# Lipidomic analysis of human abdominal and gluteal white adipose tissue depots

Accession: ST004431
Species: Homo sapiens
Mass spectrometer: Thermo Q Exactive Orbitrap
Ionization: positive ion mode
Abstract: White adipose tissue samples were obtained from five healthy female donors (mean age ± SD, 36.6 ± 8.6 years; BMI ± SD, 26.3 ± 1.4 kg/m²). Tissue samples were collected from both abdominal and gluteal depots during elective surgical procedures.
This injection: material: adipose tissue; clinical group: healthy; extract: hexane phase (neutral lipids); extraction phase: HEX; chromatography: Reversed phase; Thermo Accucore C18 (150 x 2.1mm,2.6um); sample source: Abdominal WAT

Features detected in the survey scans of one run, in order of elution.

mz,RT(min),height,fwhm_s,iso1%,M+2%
448.3639,0.18,2.4e4,27,-,-
425.3671,0.27,2.8e4,27,-,-
689.9951,0.31,2.8e4,19,-,-
888.7661,0.36,2.7e4,21,-,-
270.2795,0.40,2.8e4,27,-,-
288.2901,0.40,2.5e4,29,-,-
667.4793,0.45,4.0e4,32,-,-
646.4545,0.45,3.6e4,24,-,-
645.9687,0.45,3.0e4,21,-,-
624.9448,0.49,3.7e4,32,-,-
794.6854,0.49,2.6e4,13,-,-
385.8734,0.54,3.2e4,21,-,-
575.5042,0.54,2.7e4,16,-,-
645.4665,0.71,5.1e4,32,-,-
316.2122,0.76,6.3e5,16,-,-
430.9144,0.76,3.0e5,13,-,-
652.4129,0.76,2.1e5,13,-,-
352.8979,0.76,1.5e5,16,-,-
659.5834,0.76,1.1e5,11,-,-
593.3781,0.76,9.7e4,13,-,-
284.2071,0.80,1.6e6,8,-,-
476.3073,0.80,1.2e6,11,-,-
520.3335,0.80,6.6e5,11,-,-
564.3597,0.80,3.8e5,11,-,-
326.1980,0.80,3.6e5,11,-,-
608.3863,0.80,2.4e5,13,-,-
492.8849,0.80,1.7e5,13,-,-
270.1914,0.85,1.5e6,11,-,-
342.2127,0.85,1.3e6,11,-,-
298.1864,0.85,1.3e6,11,-,-
268.1758,0.85,1.1e6,8,-,-
386.2389,0.85,1.0e6,11,-,-
312.2020,0.85,7.7e5,8,-,-
273.1369,0.85,7.5e5,8,-,-
356.2282,0.85,5.7e5,8,-,-
328.2333,0.85,5.0e5,11,-,-
430.2654,0.85,4.8e5,11,-,-
341.2288,0.85,4.2e5,19,-,-
400.2547,0.85,3.2e5,8,-,-
298.2229,0.85,2.8e5,8,-,-
